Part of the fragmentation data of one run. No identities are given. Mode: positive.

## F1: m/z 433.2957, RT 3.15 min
m/z 93.9923 (417)
m/z 95.0370 (245)
m/z 112.9724 (246)
m/z 163.0919 (200)
m/z 166.0351 (332)
m/z 204.1214 (620)
m/z 238.0580 (393)
m/z 279.1016 (213)
m/z 341.1965 (398)
m/z 342.1999 (414)
m/z 359.2017 (937)
m/z 360.2101 (447)
m/z 360.2259 (316)
m/z 361.2298 (359)
m/z 387.2331 (564)
m/z 415.2294 (999)
m/z 416.2347 (347)
m/z 417.2479 (370)

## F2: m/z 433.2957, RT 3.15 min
m/z 56.9946 (234)
m/z 97.0174 (602)
m/z 100.9390 (335)
m/z 123.0268 (366)
m/z 138.0813 (296)
m/z 147.0580 (208)
m/z 195.0416 (277)
m/z 197.0195 (195)
m/z 234.1153 (239)
m/z 291.1493 (516)
m/z 359.2061 (699)
m/z 360.1971 (339)
m/z 361.2082 (230)
m/z 371.2509 (273)
m/z 387.2241 (132)
m/z 415.2349 (999)
m/z 416.2389 (174)
m/z 417.2314 (411)

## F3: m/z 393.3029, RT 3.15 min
m/z 55.0133 (666)
m/z 67.0105 (398)
m/z 68.9910 (145)
m/z 69.0260 (403)
m/z 81.0234 (535)
m/z 83.0392 (237)
m/z 93.0225 (628)
m/z 95.0372 (999)
m/z 96.0419 (164)
m/z 97.0152 (288)
m/z 105.0215 (339)
m/z 107.0359 (632)
m/z 109.0508 (441)
m/z 119.0359 (203)
m/z 121.0500 (323)
m/z 131.0322 (191)
m/z 133.0505 (323)
m/z 135.0643 (285)

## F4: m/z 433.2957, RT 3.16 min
m/z 102.0118 (129)
m/z 148.0643 (160)
m/z 160.0698 (106)
m/z 185.0474 (70)
m/z 193.0681 (320)
m/z 235.1012 (119)
m/z 247.0145 (117)
m/z 311.9677 (109)
m/z 359.2076 (999)
m/z 369.2223 (103)
m/z 371.2458 (422)
m/z 372.2418 (459)
m/z 373.2621 (94)
m/z 387.2322 (321)
m/z 388.2390 (159)
m/z 415.2337 (381)
m/z 416.2390 (427)
m/z 417.2350 (327)

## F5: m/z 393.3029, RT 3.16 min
m/z 55.0145 (470)
m/z 67.0120 (467)
m/z 69.0268 (442)
m/z 79.0093 (174)
m/z 81.0249 (839)
m/z 83.0418 (130)
m/z 93.0229 (489)
m/z 95.0382 (999)
m/z 97.0189 (140)
m/z 105.0221 (190)
m/z 107.0366 (519)
m/z 109.0536 (356)
m/z 111.0321 (153)
m/z 121.0527 (313)
m/z 123.0660 (209)
m/z 133.0502 (195)
m/z 135.0322 (185)
m/z 135.0658 (214)

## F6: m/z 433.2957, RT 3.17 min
m/z 107.0351 (168)
m/z 119.0365 (449)
m/z 172.0645 (125)
m/z 174.0411 (49)
m/z 193.0687 (63)
m/z 197.0232 (185)
m/z 219.0835 (17)
m/z 359.1994 (999)
m/z 361.2019 (310)
m/z 371.2440 (214)
m/z 372.2395 (179)
m/z 415.2343 (382)
m/z 416.2354 (805)
m/z 417.1103 (50)
m/z 431.1564 (28)

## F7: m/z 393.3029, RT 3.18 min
m/z 55.0137 (245)
m/z 56.9920 (212)
m/z 57.0306 (169)
m/z 67.0102 (191)
m/z 68.9898 (143)
m/z 69.0277 (297)
m/z 81.0234 (532)
m/z 83.0402 (161)
m/z 93.0223 (636)
m/z 95.0380 (999)
m/z 97.0162 (212)
m/z 105.0203 (200)
m/z 107.0353 (373)
m/z 109.0511 (407)
m/z 111.0296 (169)
m/z 121.0494 (202)
m/z 133.0503 (411)
m/z 135.0652 (193)

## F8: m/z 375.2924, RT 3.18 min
m/z 55.0139 (244)
m/z 67.0104 (186)
m/z 69.0262 (583)
m/z 79.0098 (178)
m/z 81.0242 (761)
m/z 85.0177 (191)
m/z 93.0218 (498)
m/z 94.0251 (233)
m/z 95.0375 (999)
m/z 105.0219 (545)
m/z 107.0365 (534)
m/z 109.0520 (500)
m/z 111.0301 (266)
m/z 119.0340 (289)
m/z 121.0508 (431)
m/z 133.0494 (372)
m/z 135.0294 (188)
m/z 203.1227 (175)

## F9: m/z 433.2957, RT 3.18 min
m/z 52.9272 (92)
m/z 105.0200 (232)
m/z 148.0326 (109)
m/z 151.0180 (371)
m/z 175.0558 (256)
m/z 178.0289 (77)
m/z 193.0725 (999)
m/z 359.2074 (844)
m/z 360.1983 (359)
m/z 371.2359 (165)
m/z 371.2558 (211)
m/z 372.2518 (44)
m/z 397.2321 (466)
m/z 398.2242 (140)
m/z 415.2263 (319)

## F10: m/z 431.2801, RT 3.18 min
m/z 69.0242 (409)
m/z 93.0204 (229)
m/z 96.0394 (359)
m/z 120.0303 (161)
m/z 189.0681 (348)
m/z 197.0242 (168)
m/z 264.1013 (182)
m/z 294.0476 (156)
m/z 314.0663 (155)
m/z 357.1895 (291)
m/z 359.2015 (630)
m/z 369.2237 (388)
m/z 370.2303 (467)
m/z 371.2326 (222)
m/z 372.2368 (267)
m/z 387.2352 (408)
m/z 413.2134 (417)
m/z 415.2293 (999)

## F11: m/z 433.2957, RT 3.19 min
m/z 83.0372 (799)
m/z 88.0091 (300)
m/z 105.0204 (999)
m/z 113.0435 (441)
m/z 193.0738 (174)
m/z 208.0877 (706)
m/z 349.1558 (112)
m/z 359.2040 (998)
m/z 360.2150 (162)
m/z 371.2381 (326)
m/z 387.2412 (358)
m/z 388.2270 (158)
m/z 415.2406 (855)
m/z 416.2242 (251)
m/z 416.2499 (346)
m/z 417.2150 (103)
m/z 417.2569 (317)
m/z 418.2433 (518)

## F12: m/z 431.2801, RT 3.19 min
m/z 69.0297 (308)
m/z 94.9290 (313)
m/z 105.0256 (181)
m/z 107.0322 (332)
m/z 109.0485 (244)
m/z 121.0476 (188)
m/z 123.0660 (312)
m/z 245.1161 (202)
m/z 342.2567 (208)
m/z 354.2251 (244)
m/z 357.1906 (364)
m/z 359.2001 (848)
m/z 369.2260 (282)
m/z 370.2242 (345)
m/z 371.2400 (341)
m/z 415.2310 (999)
m/z 416.2479 (340)
m/z 417.2220 (230)

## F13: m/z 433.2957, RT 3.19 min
m/z 79.0086 (325)
m/z 81.0224 (425)
m/z 93.0222 (227)
m/z 123.9945 (233)
m/z 127.0227 (249)
m/z 133.0529 (108)
m/z 137.0081 (224)
m/z 146.0574 (351)
m/z 193.0697 (249)
m/z 287.1351 (257)
m/z 359.1972 (223)
m/z 371.2362 (259)
m/z 372.2647 (222)
m/z 387.2317 (131)
m/z 415.2292 (336)
m/z 416.2438 (999)
m/z 417.2158 (278)
m/z 417.2374 (134)

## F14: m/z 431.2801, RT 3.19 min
m/z 55.0153 (490)
m/z 59.0176 (222)
m/z 93.0203 (216)
m/z 119.0339 (265)
m/z 141.0157 (237)
m/z 149.0399 (335)
m/z 167.0502 (222)
m/z 195.0382 (475)
m/z 233.0953 (209)
m/z 244.1578 (230)
m/z 341.1901 (257)
m/z 357.1841 (830)
m/z 359.2030 (999)
m/z 360.2039 (267)
m/z 369.2238 (353)
m/z 372.2379 (316)
m/z 385.2149 (201)
m/z 414.2180 (331)

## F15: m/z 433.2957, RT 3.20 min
m/z 69.0246 (515)
m/z 96.0403 (922)
m/z 119.0350 (298)
m/z 137.0764 (414)
m/z 165.0743 (371)
m/z 193.0656 (999)
m/z 210.0824 (549)
m/z 343.1785 (210)
m/z 353.2191 (210)
m/z 359.1996 (796)
m/z 360.1780 (172)
m/z 361.2151 (273)
m/z 371.2356 (250)
m/z 371.2867 (150)
m/z 373.2397 (165)
m/z 374.2675 (283)
m/z 415.2332 (293)
m/z 417.2450 (390)

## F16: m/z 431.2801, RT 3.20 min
m/z 66.9358 (120)
m/z 69.0292 (137)
m/z 76.9899 (124)
m/z 95.0421 (191)
m/z 144.0339 (92)
m/z 157.0434 (167)
m/z 195.0439 (174)
m/z 197.0295 (111)
m/z 213.1099 (88)
m/z 241.1377 (169)
m/z 342.1905 (116)
m/z 356.7305 (106)
m/z 359.2018 (999)
m/z 360.2079 (179)
m/z 369.2191 (325)
m/z 370.2295 (155)
m/z 371.2369 (199)
m/z 415.2338 (469)

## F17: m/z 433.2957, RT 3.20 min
m/z 95.0347 (196)
m/z 95.0546 (42)
m/z 112.0369 (233)
m/z 119.0319 (359)
m/z 165.0334 (354)
m/z 193.0692 (216)
m/z 247.0900 (90)
m/z 302.1449 (90)
m/z 359.2029 (999)
m/z 360.2010 (315)
m/z 361.2056 (276)
m/z 371.2318 (314)
m/z 415.2283 (52)
m/z 416.2297 (213)
m/z 416.4465 (76)
m/z 417.2417 (98)

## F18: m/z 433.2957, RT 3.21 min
m/z 119.0420 (109)
m/z 121.0411 (469)
m/z 165.0347 (300)
m/z 199.0972 (245)
m/z 238.0528 (299)
m/z 290.1141 (999)
m/z 359.2035 (932)
m/z 359.3484 (142)
m/z 360.2044 (583)
m/z 361.1970 (128)
m/z 369.2224 (134)
m/z 371.2384 (662)
m/z 387.2254 (272)
m/z 415.2281 (365)
m/z 415.2567 (267)
m/z 416.2296 (266)
m/z 417.2424 (771)
m/z 418.2266 (359)

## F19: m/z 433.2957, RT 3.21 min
m/z 56.0149 (403)
m/z 97.0528 (378)
m/z 99.0332 (445)
m/z 105.0231 (612)
m/z 109.0158 (347)
m/z 109.0446 (330)
m/z 121.0509 (176)
m/z 165.0341 (398)
m/z 165.0746 (385)
m/z 197.0251 (466)
m/z 199.0970 (182)
m/z 235.1004 (231)
m/z 359.2130 (255)
m/z 360.2014 (636)
m/z 361.2207 (318)
m/z 371.2326 (999)
m/z 415.2333 (435)
m/z 416.3618 (216)

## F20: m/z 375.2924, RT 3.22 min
m/z 55.0137 (458)
m/z 67.0114 (417)
m/z 68.9894 (236)
m/z 69.0274 (617)
m/z 79.0089 (358)
m/z 81.0237 (999)
m/z 82.0284 (264)
m/z 83.0400 (307)
m/z 93.0221 (580)
m/z 95.0368 (749)
m/z 107.0372 (845)
m/z 109.0516 (919)
m/z 110.0543 (297)
m/z 119.0350 (794)
m/z 121.0512 (811)
m/z 133.0495 (363)
m/z 135.0627 (251)
m/z 145.0520 (281)

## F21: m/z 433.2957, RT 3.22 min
m/z 101.0121 (244)
m/z 105.0222 (535)
m/z 107.0360 (322)
m/z 121.0515 (273)
m/z 124.9747 (887)
m/z 133.0067 (596)
m/z 162.0814 (416)
m/z 195.0540 (328)
m/z 206.0343 (352)
m/z 280.1055 (213)
m/z 285.7068 (188)
m/z 359.1998 (999)
m/z 371.2323 (370)
m/z 387.2256 (269)
m/z 388.2357 (539)
m/z 415.2412 (755)
m/z 416.2350 (678)
m/z 417.2096 (249)

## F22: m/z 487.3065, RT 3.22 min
m/z 59.0293 (295)
m/z 68.9897 (119)
m/z 107.0362 (63)
m/z 111.0309 (66)
m/z 163.0248 (159)
m/z 211.0212 (107)
m/z 317.1573 (159)
m/z 379.1768 (86)
m/z 395.1960 (237)
m/z 407.6933 (97)
m/z 413.2168 (685)
m/z 415.2133 (107)
m/z 425.2547 (999)
m/z 426.2532 (752)
m/z 443.2722 (103)
m/z 444.2643 (149)
m/z 469.2465 (456)
m/z 470.2395 (348)

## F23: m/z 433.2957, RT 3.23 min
m/z 79.9762 (917)
m/z 80.9884 (589)
m/z 81.0224 (652)
m/z 139.0596 (954)
m/z 175.0837 (362)
m/z 179.0591 (300)
m/z 221.0488 (238)
m/z 280.0879 (553)
m/z 301.1426 (146)
m/z 311.1625 (158)
m/z 359.2181 (298)
m/z 371.2435 (717)
m/z 415.2293 (999)
m/z 418.2153 (288)

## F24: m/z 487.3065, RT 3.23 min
m/z 105.0234 (165)
m/z 107.0319 (196)
m/z 111.0279 (132)
m/z 149.0073 (180)
m/z 151.0613 (268)
m/z 207.0423 (120)
m/z 288.0965 (171)
m/z 369.2176 (326)
m/z 399.2053 (68)
m/z 413.2218 (75)
m/z 425.2569 (999)
m/z 426.2608 (222)
m/z 427.2796 (133)
m/z 443.2608 (328)
m/z 469.2590 (482)
m/z 470.2512 (373)
m/z 471.2675 (114)
m/z 472.2599 (75)

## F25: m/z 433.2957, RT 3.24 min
m/z 93.0238 (608)
m/z 98.9957 (948)
m/z 106.0180 (159)
m/z 107.0350 (102)
m/z 107.9962 (197)
m/z 109.0494 (919)
m/z 119.0355 (337)
m/z 139.9697 (999)
m/z 149.0485 (427)
m/z 165.0483 (231)
m/z 181.0474 (140)
m/z 191.0892 (110)
m/z 221.0911 (317)
m/z 280.0956 (257)
m/z 371.2370 (641)
m/z 415.2216 (407)
m/z 416.2297 (850)
m/z 417.2413 (83)

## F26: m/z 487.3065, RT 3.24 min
m/z 69.0236 (158)
m/z 76.0300 (363)
m/z 95.0386 (285)
m/z 104.0595 (351)
m/z 106.9964 (326)
m/z 122.0541 (332)
m/z 122.9869 (207)
m/z 124.0755 (413)
m/z 220.1113 (259)
m/z 254.0238 (193)
m/z 277.0840 (208)
m/z 361.1873 (287)
m/z 373.1805 (198)
m/z 425.2598 (999)
m/z 426.2706 (170)
m/z 441.2472 (251)
m/z 443.2662 (403)
m/z 469.2503 (183)

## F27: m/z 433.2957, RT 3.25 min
m/z 79.9780 (353)
m/z 81.0243 (282)
m/z 91.0059 (444)
m/z 93.0205 (709)
m/z 95.0390 (493)
m/z 123.0300 (633)
m/z 132.0426 (279)
m/z 135.9975 (344)
m/z 177.0366 (378)
m/z 183.0679 (310)
m/z 204.9852 (228)
m/z 274.1358 (269)
m/z 302.1579 (976)
m/z 303.1442 (314)
m/z 370.2336 (404)
m/z 371.2341 (812)
m/z 415.2263 (999)
m/z 417.2126 (451)

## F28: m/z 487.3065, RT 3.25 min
m/z 76.9903 (702)
m/z 93.0248 (999)
m/z 112.0356 (314)
m/z 121.0510 (381)
m/z 145.0443 (776)
m/z 151.0239 (307)
m/z 193.0291 (381)
m/z 195.0587 (442)
m/z 207.0412 (687)
m/z 217.0652 (355)
m/z 249.0567 (290)
m/z 253.1456 (528)
m/z 377.1726 (373)
m/z 401.1751 (508)
m/z 419.1978 (334)
m/z 425.2588 (703)
m/z 443.2517 (451)
m/z 470.2548 (326)

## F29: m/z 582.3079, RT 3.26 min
m/z 62.9385 (13)
m/z 105.9789 (16)
m/z 144.0474 (13)
m/z 189.9574 (999)
m/z 190.9591 (128)
m/z 191.9563 (20)
m/z 260.9889 (12)
m/z 304.1606 (19)
m/z 371.2372 (10)
m/z 379.1920 (11)
m/z 397.2121 (16)
m/z 415.2338 (549)
m/z 416.2322 (197)
m/z 417.2386 (25)
m/z 551.2832 (14)

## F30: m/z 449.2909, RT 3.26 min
m/z 69.0271 (567)
m/z 92.9865 (282)
m/z 93.0222 (464)
m/z 95.0010 (286)
m/z 123.0336 (369)
m/z 133.0154 (295)
m/z 139.0257 (301)
m/z 165.0077 (280)
m/z 174.0926 (388)
m/z 189.0812 (295)
m/z 195.0461 (333)
m/z 197.0232 (325)
m/z 203.0449 (309)
m/z 273.1286 (259)
m/z 302.1694 (373)
m/z 387.2325 (999)
m/z 399.2012 (960)
m/z 431.2355 (633)

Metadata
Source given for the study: Marine sponges, algae and tunicates
Study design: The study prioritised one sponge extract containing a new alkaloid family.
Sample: material: marine sponge n-BuOH extract; extract: n-BuOH partition of EtOH extract; method: UPLC-QTOF MS/MS, Agilent 6545
Title: Marine Specimens Lab
